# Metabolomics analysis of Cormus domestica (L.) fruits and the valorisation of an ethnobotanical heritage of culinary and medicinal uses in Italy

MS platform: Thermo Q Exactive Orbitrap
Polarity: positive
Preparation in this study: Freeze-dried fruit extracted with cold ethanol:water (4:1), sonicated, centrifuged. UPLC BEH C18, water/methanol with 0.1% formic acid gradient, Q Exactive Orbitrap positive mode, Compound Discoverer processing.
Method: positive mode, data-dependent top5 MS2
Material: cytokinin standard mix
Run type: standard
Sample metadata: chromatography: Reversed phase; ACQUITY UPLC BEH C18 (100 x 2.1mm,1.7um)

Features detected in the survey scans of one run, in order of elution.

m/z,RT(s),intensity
206.1538,233,2.0e5
186.1123,233,1.9e5
141.0181,233,1.8e5
181.1333,233,1.6e5
197.1173,233,1.5e5
139.0388,234,4.0e5
171.0652,234,3.0e5
104.1068,234,2.1e5
117.0909,234,1.6e5
181.0017,235,5.3e5
88.9682,235,2.3e5
203.0523,235,1.7e5
227.1274,235,1.6e5
160.1330,235,1.6e5
155.0699,236,2.8e5
273.1672,236,1.7e5
218.1031,236,3.9e5
201.1095,236,2.7e5
164.1199,236,2.2e5
130.1538,236,1.9e5
156.0806,237,8.6e5
125.0596,237,5.6e5
225.0730,237,2.5e5
199.0574,237,1.9e5
207.0988,237,1.4e5
196.0941,238,6.4e5
156.1017,238,4.4e5
174.1123,238,4.3e5
160.0755,238,2.0e5
144.1745,239,2.0e5
152.1280,239,2.0e5
221.0782,240,1.8e5
199.0966,240,1.7e5
100.0391,240,1.3e5
103.9554,241,2.6e5
96.9533,241,1.6e5
185.0805,241,1.4e5
171.1017,241,3.2e5
227.1750,241,2.3e5
248.1854,241,2.1e5
167.1177,241,1.9e5
180.0734,241,1.3e5
390.1168,242,8.0e5
305.1569,242,7.6e5
88.0392,242,7.4e5
300.2015,242,6.0e5
314.1809,242,5.7e5
283.1749,242,3.7e5
168.0078,242,3.2e5
319.0784,242,2.0e5
209.1898,242,1.9e5
143.0813,242,1.7e5
190.9792,242,1.6e5
156.1381,242,1.6e5
160.9898,242,1.5e5
333.1155,243,1.1e6
127.0752,243,9.3e5
319.1362,243,8.8e5
328.1602,243,6.0e5
268.1389,243,2.4e5
86.9525,243,2.2e5
234.1697,243,2.2e5
292.1985,243,2.1e5
195.1127,243,1.5e5
214.1435,244,1.6e5
169.0465,245,2.9e5
206.1537,245,1.8e5
158.1174,245,3.0e5
138.0912,246,2.2e5
160.1330,247,3.1e5
142.1225,247,1.9e5
140.9614,247,1.4e5
202.1084,248,8.4e5
167.0673,248,5.4e5
140.9956,248,1.7e5
234.1345,249,2.1e5
98.9600,249,1.4e5
139.9238,251,1.5e5
214.1434,253,1.7e5
197.0066,254,1.7e5
160.9898,254,1.6e5
132.9205,254,1.6e5
106.9635,254,1.3e5
273.0942,254,4.4e5
107.9597,254,1.4e5
139.9878,254,1.4e5
180.0734,255,1.7e5
163.9558,255,1.6e5
119.9802,255,1.5e5
107.9714,255,1.4e5
140.0704,255,1.2e5
352.1612,256,1.3e6
191.0675,256,5.5e5
118.9672,256,1.7e5
182.9851,256,1.6e5
150.9514,256,1.6e5
108.0442,256,1.4e5
139.0863,256,1.3e5
153.0908,257,7.2e5
216.1592,257,4.2e5
195.1127,257,1.6e5
152.1279,257,1.5e5
155.1540,257,1.5e5
166.9457,258,1.4e5
186.0117,259,1.5e5
234.1697,259,1.4e5
208.1693,259,2.2e5
243.2316,259,1.3e5
180.1020,260,1.7e5
377.1415,261,1.3e6
372.1861,261,9.5e5
363.1622,261,8.6e5
358.2068,261,6.3e5
200.2006,261,1.4e5
193.0831,262,1.1e6
155.0702,262,4.4e5
284.2857,262,3.5e5
327.2010,262,3.4e5
355.1595,262,2.0e5
313.2733,262,1.9e5
166.1224,262,1.9e5
167.0702,262,1.8e5
145.1221,262,1.7e5
209.1897,262,1.7e5
261.1307,262,1.6e5
154.0861,262,1.4e5
349.1830,263,1.1e6
344.2276,263,1.1e6
211.0936,263,6.6e5
138.9892,263,1.7e5
111.0803,263,8.9e5
149.1171,263,3.9e5
194.1749,263,1.9e5
135.9997,263,1.7e5
199.0573,263,1.6e5
186.1487,263,1.5e5
230.1385,263,1.4e5
313.1770,263,1.4e5
161.9607,265,1.8e5
96.9533,265,1.6e5
83.0490,265,1.5e5
152.0163,265,1.5e5
152.9504,266,1.6e5
256.1905,267,2.4e5
139.9631,267,1.2e5
156.0419,268,6.3e5
172.1694,268,5.4e5
90.0912,268,2.1e5
267.1200,268,1.7e5
190.1258,268,1.7e5
209.1897,268,1.5e5
185.0126,268,1.4e5
199.0939,268,2.5e5
229.1044,268,1.9e5
150.1276,269,5.4e5
132.9205,269,1.5e5
273.1670,270,1.5e5
183.1016,271,9.5e5
205.0831,271,5.0e5
128.1069,271,4.0e5
228.1592,271,3.5e5
132.0654,271,1.6e5
165.0911,272,4.7e5
241.1042,272,2.4e5
220.1694,272,2.2e5
153.0070,272,2.1e5
297.2420,272,2.1e5
180.0735,272,1.6e5
269.1357,272,1.6e5
119.9812,272,1.5e5
232.1905,272,4.3e5
130.9235,272,1.7e5
115.0501,272,1.7e5
163.9559,273,1.6e5
136.0756,274,3.7e5
176.1432,274,2.5e5
200.1644,274,1.5e5
98.9597,274,1.4e5
121.1010,275,7.9e5
149.0344,275,5.3e5
139.0388,275,3.3e5
147.0439,275,2.9e5
327.2527,275,2.0e5
156.1381,275,1.8e5
278.2470,275,1.7e5
112.0756,275,1.7e5
100.0392,275,1.6e5
152.0163,275,1.5e5
313.1770,275,1.5e5
139.1116,276,1.3e6
223.0728,276,4.0e5
312.1651,276,3.6e5
149.0959,276,2.5e5
427.4325,276,1.9e5
414.2693,276,1.6e5
152.9504,276,1.5e5
140.9614,276,1.5e5
154.9816,276,1.2e5
225.0884,277,5.2e5
170.1254,277,3.2e5
195.1128,277,1.6e5
161.0097,277,1.5e5
230.1749,277,8.5e5
108.0888,277,3.0e5
199.1328,277,1.9e5
214.1799,278,8.3e5
317.1206,278,5.0e5
152.1149,278,2.3e5
232.1541,278,2.0e5
271.0851,278,1.9e5
160.9899,278,1.6e5
216.1285,279,3.3e5
117.0908,279,2.0e5
239.2366,279,1.5e5
393.2092,280,1.3e6
204.1230,280,1.7e5
402.2331,281,1.5e6
407.1885,281,1.3e6
371.2272,281,4.1e5
430.2643,281,2.1e5
119.9809,281,1.4e5
193.1433,281,4.2e5
160.0754,281,2.0e5
165.9877,281,1.8e5
238.2010,282,4.5e5
164.1432,282,2.5e5
188.1643,283,2.0e5
138.9892,284,1.6e5
150.1123,284,1.6e5
221.0782,286,3.1e5
161.9607,286,1.5e5
139.0752,286,1.2e6
243.1200,286,3.7e5
244.1542,286,3.4e5
272.1854,286,2.8e5
271.1150,286,2.3e5
96.9533,286,1.7e5
199.0965,286,1.7e5
164.0340,286,1.6e5
156.1381,287,1.5e5
146.0599,288,4.1e5
115.0501,288,1.7e5
171.9500,288,1.5e5
181.0830,289,1.1e6
194.0074,289,3.2e5
334.2221,289,2.5e5
213.0730,289,2.2e5
83.0490,290,1.9e5
132.9205,290,1.4e5
160.0129,290,1.3e5
167.1428,290,1.7e5
157.9776,291,3.4e5
235.0937,291,2.9e5
255.1199,291,2.4e5
152.0163,291,1.8e5
132.0654,291,1.6e5
234.1334,292,2.4e5
160.9898,292,1.6e5
210.1487,292,1.3e5
201.1124,293,1.7e5
260.1855,293,1.7e5
199.1327,293,1.4e5
239.0887,294,1.5e6
262.1647,294,5.3e5
274.2011,294,3.1e5
187.0968,294,2.3e5
119.9809,294,1.8e5
107.9597,294,1.7e5
313.2735,294,1.6e5
175.0963,294,1.5e5
171.9500,294,1.5e5
166.9457,294,1.5e5
437.2354,296,1.1e6
217.1067,296,7.4e5
415.2534,296,3.4e5
165.0909,296,2.9e5
173.9613,296,1.6e5
460.2385,297,1.5e6
446.2593,297,1.3e6
451.2147,297,1.2e6
183.0623,297,4.0e5
241.1042,297,2.1e5
273.1669,297,1.9e5
142.0861,297,1.7e5
251.0888,298,5.1e5
356.1913,298,4.8e5
274.1646,298,4.7e5
198.9848,298,1.6e5
246.1332,299,2.9e5
184.1330,299,2.1e5
152.9506,299,1.6e5
142.1225,299,6.1e5
202.1435,299,5.5e5
211.1324,299,2.6e5
248.1127,299,2.2e5
197.1647,299,1.9e5
102.0090,299,1.7e5
250.1284,300,2.9e5
165.0911,300,2.8e5
229.1796,300,1.7e5
108.0887,300,1.5e5
309.0555,301,4.5e5
185.2011,301,2.2e5
327.0051,301,1.7e5
161.9607,301,1.5e5
241.0581,302,4.7e5
241.0809,302,4.1e5
241.0553,302,3.9e5
149.0596,302,1.9e5
153.0071,302,1.9e5
269.1357,302,1.9e5
166.0612,302,1.6e5
161.0689,303,2.3e5
159.0718,303,1.9e5
236.1245,303,1.8e5
88.0837,303,2.3e5
140.9614,303,1.9e5
427.4324,303,1.5e5
273.1669,304,1.5e5
154.0497,304,1.5e5
167.1177,304,1.4e5
279.1199,304,1.4e5
167.0582,305,2.0e5
157.1698,305,1.7e5
303.0386,306,8.6e5
347.1311,306,5.3e5
259.1517,306,2.5e5
350.0293,306,2.3e5
319.0109,306,1.9e5
142.0861,306,1.5e5
198.1276,307,6.0e5
459.1470,307,3.5e5
181.0494,307,2.5e5
119.0602,307,2.2e5
165.9877,307,2.2e5
195.1379,307,2.0e5
285.1306,307,1.8e5
229.1413,307,1.7e5
137.0293,307,1.7e5
148.0755,307,1.6e5
88.9682,307,1.8e5
160.1330,307,1.7e5
251.1851,307,1.7e5
137.0249,308,1.9e5
173.9613,309,1.8e5
117.0908,309,1.5e5
495.2407,310,1.5e6
490.2854,310,1.3e6
481.2616,310,1.2e6
94.9551,310,4.1e5
130.9235,310,1.9e5
178.1588,310,1.7e5
123.9643,310,1.6e5
128.9795,311,1.5e6
153.0336,311,1.4e6
504.2646,311,1.2e6
137.9798,311,8.0e5
96.9533,311,1.9e5
93.0125,311,1.6e5
261.1306,311,1.6e5
132.9204,311,1.6e5
155.1540,311,1.3e5
139.0388,311,3.1e5
171.9499,311,1.8e5
167.1176,311,1.5e5
120.0442,311,1.4e5
312.2167,312,2.9e5
192.1147,312,2.2e5
313.2734,312,1.8e5
208.1332,312,1.5e5
119.9867,313,4.6e5
144.9818,313,4.0e5
140.9614,313,2.0e5
136.0616,313,1.8e5
166.9458,313,1.7e5
115.0501,313,1.6e5
142.0861,313,1.5e5
184.9769,313,1.5e5
243.1200,314,5.9e5
194.1146,314,3.2e5
137.0656,314,1.6e5
149.0596,314,1.5e5
290.1961,314,1.5e5
172.1330,316,1.4e6
285.1307,316,1.6e5
213.1458,316,1.5e5
141.9584,316,1.6e6
135.1014,316,1.5e5
203.1276,317,2.5e5
182.1901,318,5.4e5
299.1828,318,2.1e5
119.9811,318,1.6e5
301.1408,319,1.7e5
161.9607,320,1.4e5
157.1334,320,2.1e5
153.0072,320,1.4e5
176.9882,320,1.3e5
165.0912,321,3.8e5
185.1141,321,2.2e5
313.1770,321,1.6e5
